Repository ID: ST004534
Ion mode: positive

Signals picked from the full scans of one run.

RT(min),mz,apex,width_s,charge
0.60,491.947,1.4e4,9,-
0.60,459.379,1.3e4,9,-
0.60,451.251,1.3e4,9,-
0.60,454.392,1.2e4,9,-
0.60,472.240,8.9e3,9,-
0.60,483.255,8.1e3,9,-
0.60,477.302,7.6e3,9,-
0.60,457.314,7.5e3,8,-
0.60,451.321,5.1e3,9,-
0.60,456.226,4.4e3,4,-
0.60,474.051,4.4e3,6,-
0.62,455.164,4.6e4,9,-
0.62,459.179,3.9e4,9,1
0.62,467.225,1.5e4,9,-
0.62,488.325,1.4e4,9,-
0.62,468.910,1.3e4,9,3
0.62,471.261,1.1e4,9,-
0.62,469.292,1.1e4,9,-
0.62,460.256,8.1e3,9,-
0.62,490.530,7.1e3,9,-
0.62,467.205,7.0e3,9,-
0.62,454.281,6.8e3,9,-
0.62,475.898,6.7e3,9,-
0.62,454.465,6.2e3,9,-
0.62,450.432,5.9e3,9,-
0.62,452.315,5.8e3,9,-
0.62,463.413,5.7e3,9,-
0.62,450.906,5.4e3,9,-
0.62,494.919,5.3e3,8,-
0.62,486.307,5.1e3,9,-
0.62,462.319,4.9e3,6,-
0.62,494.462,4.4e3,9,-
0.62,457.787,4.3e3,8,-
0.62,483.862,3.4e3,5,-
0.63,481.262,3.9e4,9,-
0.63,468.441,3.3e4,9,-
0.63,473.433,2.2e4,9,-
0.63,475.283,2.0e4,9,-
0.63,450.358,1.8e4,9,-
0.63,471.107,1.6e4,9,-
0.63,493.243,1.4e4,9,-
0.63,461.900,9.7e3,9,-
0.63,468.281,9.6e3,9,-
0.63,487.322,8.8e3,9,-
0.63,464.449,8.2e3,9,-
0.63,489.465,7.0e3,9,-
0.63,497.862,6.7e3,9,-
0.63,490.887,6.2e3,9,-
0.63,458.472,5.8e3,9,-
0.63,488.363,5.6e3,9,-
0.63,492.862,5.1e3,9,-
0.63,480.040,4.5e3,9,-
0.63,491.430,4.3e3,6,-
0.64,475.328,4.7e4,9,-
0.64,475.377,3.7e4,9,1
0.64,493.497,2.9e4,9,-
0.64,487.210,2.2e4,9,-
0.64,491.318,2.0e4,9,1
0.64,451.340,1.7e4,9,-
0.64,487.341,1.7e4,9,1
0.64,471.308,1.6e4,9,-
0.64,475.450,1.4e4,9,1
0.64,466.499,1.3e4,9,-
0.64,478.938,1.1e4,9,-
0.64,491.910,1.1e4,9,-
0.64,470.310,1.1e4,8,2
0.64,475.848,9.6e3,9,-
0.64,489.429,9.0e3,9,-
0.64,456.244,7.9e3,9,-
0.64,474.894,7.8e3,9,-
0.64,463.397,7.5e3,9,-
0.64,493.883,6.8e3,9,-
0.64,473.468,6.4e3,9,-
0.65,482.364,3.5e4,9,2
0.65,456.404,2.7e4,9,-
0.65,477.356,2.6e4,9,-
0.65,475.255,2.6e4,9,1
0.65,483.366,2.5e4,9,-
0.65,464.381,2.4e4,9,-
0.65,486.364,2.4e4,9,-
0.65,461.336,1.8e4,9,-
0.65,463.356,1.6e4,9,-
0.65,457.402,1.6e4,9,-
0.65,476.409,1.6e4,9,-
0.65,487.448,1.4e4,9,-
0.65,490.396,1.2e4,9,-
0.65,475.874,7.7e3,5,-
0.65,461.434,7.1e3,9,2
0.65,462.254,6.7e3,9,-
0.65,461.207,6.6e3,9,-
0.65,499.929,6.5e3,9,-
0.65,461.176,6.2e3,9,-
0.65,455.390,5.4e3,4,-
0.65,469.980,5.4e3,8,-
0.65,478.353,5.0e3,9,-
0.65,482.296,4.7e3,9,-
0.65,478.286,4.6e3,9,-
0.66,463.341,4.7e4,9,-
0.66,488.301,4.4e4,9,-
0.66,453.394,4.3e4,9,-
0.66,477.396,4.3e4,9,1
0.66,455.313,3.5e4,9,1
0.66,497.361,3.5e4,9,-
0.66,496.269,3.4e4,9,1
0.66,465.316,2.6e4,9,1
0.66,498.239,2.4e4,9,1
0.66,468.948,2.3e4,9,-
0.66,470.332,2.2e4,9,-
0.66,455.353,1.7e4,9,1
0.66,471.853,1.7e4,9,1
0.66,471.329,1.7e4,9,-
0.66,452.297,1.6e4,9,-
0.66,471.420,1.5e4,9,1
0.66,497.895,1.3e4,9,-
0.66,493.946,1.1e4,9,3
0.66,481.885,9.2e3,9,3
0.66,484.347,9.0e3,9,-
0.66,495.326,8.6e3,9,-
0.66,456.294,8.4e3,9,-
0.66,471.367,8.2e3,9,-
0.66,475.413,7.9e3,9,-
0.66,455.965,7.6e3,9,-
0.66,481.925,7.2e3,9,-
0.66,491.227,6.3e3,9,-
0.66,476.286,6.1e3,9,-
0.66,483.220,5.9e3,9,-
0.66,472.898,5.8e3,4,-
0.66,492.550,5.7e3,9,-
0.66,454.371,5.7e3,8,-
0.66,478.468,5.4e3,9,-
0.66,490.427,5.4e3,9,-
0.66,472.398,5.2e3,9,-
0.66,490.460,4.6e3,9,-
0.66,460.932,4.2e3,9,-
0.68,497.449,3.7e4,9,1
0.68,493.278,3.5e4,9,1
0.68,457.330,3.3e4,9,1
0.68,497.341,3.1e4,9,1
0.68,450.379,3.0e4,9,-
0.68,489.246,2.0e4,9,1
0.68,483.996,1.8e4,9,-
0.68,481.313,1.5e4,9,-
0.68,499.377,1.4e4,9,-
0.68,468.477,1.3e4,9,-
0.68,469.416,1.2e4,9,-
0.68,499.892,1.2e4,9,-
0.68,482.406,1.2e4,3,-
0.68,491.861,1.2e4,9,-
0.68,485.274,1.2e4,9,-
0.68,488.284,1.1e4,9,-
0.68,492.249,1.0e4,9,-
0.68,485.304,1.0e4,9,-
0.68,464.431,1.0e4,9,-
0.68,462.233,9.9e3,9,-
0.68,490.865,9.4e3,9,-
0.68,457.982,9.3e3,9,-
0.68,495.365,9.1e3,9,-
0.68,467.903,8.1e3,9,-
0.68,488.253,6.4e3,9,-
0.68,454.433,6.1e3,9,-
0.68,493.313,5.9e3,6,-
0.68,456.336,5.8e3,4,-
0.68,493.904,5.4e3,9,-
0.68,482.245,5.2e3,9,-
0.69,479.482,5.0e4,9,-
0.69,492.376,4.5e4,9,-
0.69,495.977,4.1e4,9,1
0.69,466.397,4.1e4,9,-
0.69,451.451,3.6e4,9,-
0.69,494.393,3.0e4,9,-
0.69,470.259,2.4e4,9,-
0.69,461.495,2.2e4,9,-
0.69,477.247,2.0e4,9,-
0.69,457.366,1.6e4,9,-
0.69,455.225,1.5e4,9,-
0.69,470.493,1.5e4,9,-
0.69,496.943,1.4e4,9,-
0.69,477.377,1.4e4,9,1
0.69,455.293,1.4e4,9,-
0.69,487.383,1.4e4,9,-
0.69,460.416,1.2e4,9,-
0.69,482.391,1.2e4,9,-
0.69,482.265,1.1e4,9,-
0.69,462.394,1.1e4,9,-
0.69,477.334,1.0e4,9,-
0.69,486.012,1.0e4,9,-
0.69,491.482,8.9e3,9,-
0.69,474.436,8.5e3,9,-
0.69,452.196,8.1e3,9,-
0.69,464.924,8.1e3,9,-
0.69,478.534,7.9e3,9,-
0.69,482.528,7.6e3,9,-
0.69,460.340,7.6e3,9,-
0.69,455.207,7.2e3,9,-
0.69,472.312,7.1e3,9,-
0.69,496.878,7.0e3,9,2
0.69,496.291,6.6e3,9,-
0.69,453.318,6.4e3,9,-
0.69,468.228,5.7e3,9,-
0.69,469.900,5.7e3,9,-
